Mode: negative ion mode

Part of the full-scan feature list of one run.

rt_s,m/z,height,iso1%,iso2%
526,205.847,9.1e0,-,-
526,173.869,1.0e1,-,-
526,143.865,6.1e0,-,-
526,263.865,6.1e0,-,-
527,218.869,1.6e1,-,-
527,174.878,1.4e1,-,-
527,117.930,2.8e1,-,-
527,173.928,3.0e0,-,-
528,134.989,1.3e1,-,-
528,187.979,6.1e0,-,-
528,146.938,1.9e1,-,-
528,123.903,7.6e0,-,-
528,181.867,2.0e0,-,-
529,120.900,3.0e0,-,-
529,403.811,2.0e0,-,-
529,134.894,1.7e1,-,-
529,368.975,4.1e0,-,-
529,253.789,3.0e0,-,-
530,861.525,2.0e0,-,-
530,137.009,3.7e1,-,-
530,114.932,1.2e1,-,-
530,143.991,5.1e0,-,-
531,103.921,1.5e1,-,-
531,135.902,1.1e1,-,-
531,215.872,9.1e0,-,-
531,177.846,6.1e0,-,-
531,176.921,2.0e0,-,-
532,117.925,1.9e1,-,-
532,160.848,1.3e1,-,-
532,190.920,8.1e0,-,-
532,118.927,7.1e0,-,-
532,129.872,4.1e0,-,-
533,353.173,2.0e0,-,-
534,125.932,1.1e1,-,-
534,182.863,5.4e0,-,-
534,118.933,1.3e1,-,-
534,178.981,7.8e0,-,-
534,118.991,7.0e0,-,-
534,205.826,4.1e0,-,-
535,206.977,1.7e1,-,-
535,144.925,1.6e1,-,-
536,160.843,1.1e1,-,-
536,123.905,9.6e0,-,-
536,339.195,8.1e0,-,-
536,171.874,8.0e0,-,-
536,272.801,6.8e0,-,-
537,162.987,1.1e1,-,-
537,678.016,2.1e1,-,-
538,510.035,3.0e1,-,-
538,556.018,2.0e1,-,-
538,146.944,1.6e1,-,-
539,528.090,2.6e1,-,-
539,117.927,2.7e1,-,-
539,100.933,2.7e1,-,-
540,521.053,9.7e0,-,-
540,216.860,7.1e0,-,-
540,645.024,6.1e0,-,-
540,118.987,7.1e0,-,-
541,262.853,8.1e0,-,-
541,112.987,7.1e0,-,-
541,135.904,8.1e0,-,-
542,137.010,3.8e1,-,-
542,123.900,1.1e1,-,-
542,160.843,1.1e1,-,-
542,150.915,7.1e0,-,-
542,630.009,7.1e0,-,-
543,159.868,1.1e1,-,-
543,143.992,3.0e0,-,-
543,102.949,2.8e1,-,-
543,103.923,1.6e1,-,-
543,127.869,1.6e1,-,-
544,501.135,1.3e1,-,-
544,172.831,6.1e0,-,-
544,125.927,1.2e1,-,-
544,200.854,6.1e0,-,-
545,221.153,4.1e1,-,-
545,556.021,1.3e1,-,-
545,183.014,1.1e1,-,-
546,678.002,1.1e1,-,-
546,141.873,9.1e0,-,-
546,143.874,4.1e0,-,-
549,128.926,4.1e0,-,-
550,145.930,1.2e1,-,-
550,217.864,5.1e0,-,-
550,144.923,1.6e1,-,-
550,824.270,4.1e0,-,-
551,134.898,1.7e1,-,-
551,215.868,9.6e0,-,-
552,183.018,1.0e1,-,-
552,102.950,2.2e1,-,-
552,129.872,6.1e0,-,-
553,178.976,9.4e0,-,-
553,118.926,5.1e0,-,-
553,165.840,3.0e0,-,-
553,168.837,9.5e0,-,-
553,126.933,3.0e0,-,-
554,125.873,3.0e1,-,-
554,160.845,1.4e1,-,-
554,178.865,5.1e0,-,-
554,170.837,1.3e1,-,-
554,151.874,3.0e0,-,-
555,293.179,2.3e1,-,-
555,405.263,7.1e0,-,-
555,352.865,5.1e0,-,-
555,172.828,1.0e1,-,-
555,143.989,4.1e0,-,-
555,174.825,4.1e0,-,-
555,126.933,3.0e0,-,-
556,132.897,5.1e0,-,-
556,438.095,4.1e0,-,-
556,501.126,9.1e0,-,-
557,145.928,1.3e1,-,-
557,532.092,1.1e1,-,-
557,155.873,6.1e0,-,-
558,125.928,2.0e1,-,-
558,556.009,1.9e1,-,-
559,531.084,3.7e1,-,-
559,118.996,7.1e0,-,-
559,648.006,4.6e0,-,-
560,103.919,1.5e1,-,-
560,174.871,9.1e0,-,-
560,137.007,3.5e1,-,-
560,114.936,1.4e1,-,-
560,237.107,9.1e0,-,-
560,205.834,8.4e0,-,-
561,122.889,4.1e0,-,-
561,511.087,1.5e1,-,-
561,161.870,9.1e0,-,-
562,236.108,2.9e1,-,-
562,144.925,1.7e1,-,-
562,218.866,1.0e1,-,-
562,141.864,7.1e0,-,-
562,143.869,4.1e0,-,-
563,145.932,1.4e1,-,-
564,162.844,1.7e1,-,-
564,102.948,2.9e1,-,-
565,118.939,8.1e0,-,-
565,205.846,7.2e0,-,-
566,236.105,2.9e1,-,-
566,134.983,1.1e1,-,-
566,405.264,8.1e0,-,-
566,146.943,1.5e1,-,-
566,135.904,1.0e1,-,-
567,125.928,1.5e1,-,-
567,145.928,1.1e1,-,-
567,134.897,1.9e1,-,-
567,173.877,1.5e1,-,-
567,146.936,1.5e1,-,-
567,123.906,8.1e0,-,-
567,206.836,5.9e0,-,-
568,125.875,3.0e1,-,-
568,197.807,1.5e1,-,-
568,162.986,1.3e1,-,-
569,128.928,4.4e0,-,-
569,114.936,1.0e1,-,-
569,143.861,4.1e0,-,-
570,293.183,1.5e1,-,-
570,101.941,1.1e1,-,-
570,173.871,1.0e1,-,-
570,136.891,1.0e1,-,-
570,160.918,5.3e0,-,-
571,170.869,5.1e0,-,-
572,217.865,1.0e1,-,-
572,118.925,8.1e0,-,-
572,100.932,3.2e1,-,-
572,160.841,1.9e1,-,-
572,162.837,1.3e1,-,-
572,207.836,1.0e1,-,-
573,112.988,6.7e0,-,-
573,188.901,3.0e0,-,-
573,173.875,1.0e1,-,-
573,199.801,6.6e0,-,-
573,177.854,5.1e0,-,-
574,183.017,2.1e1,-,-
574,126.931,5.1e0,-,-
574,1499.133,2.0e0,-,-
574,125.925,1.4e1,-,-
574,265.149,5.1e0,-,-
575,102.952,2.3e1,-,-
575,368.979,2.2e1,-,-
576,627.685,3.0e0,-,-
576,189.862,7.3e0,-,-
577,127.872,2.2e1,-,-
577,106.988,3.0e0,-,-
577,198.863,3.0e0,-,-
577,118.924,9.3e0,-,-
577,270.868,6.1e0,-,-
577,165.853,6.1e0,-,-
577,133.906,3.0e0,-,-
577,179.855,3.0e0,-,-
578,206.975,1.6e1,-,-
578,134.988,1.3e1,-,-
578,172.832,1.2e1,-,-
578,114.939,1.0e1,-,-
578,141.872,7.9e0,-,-
578,190.934,7.1e0,-,-
578,485.282,6.1e0,-,-
578,145.930,1.6e1,-,-
578,352.849,7.1e0,-,-
579,217.870,1.0e1,-,-
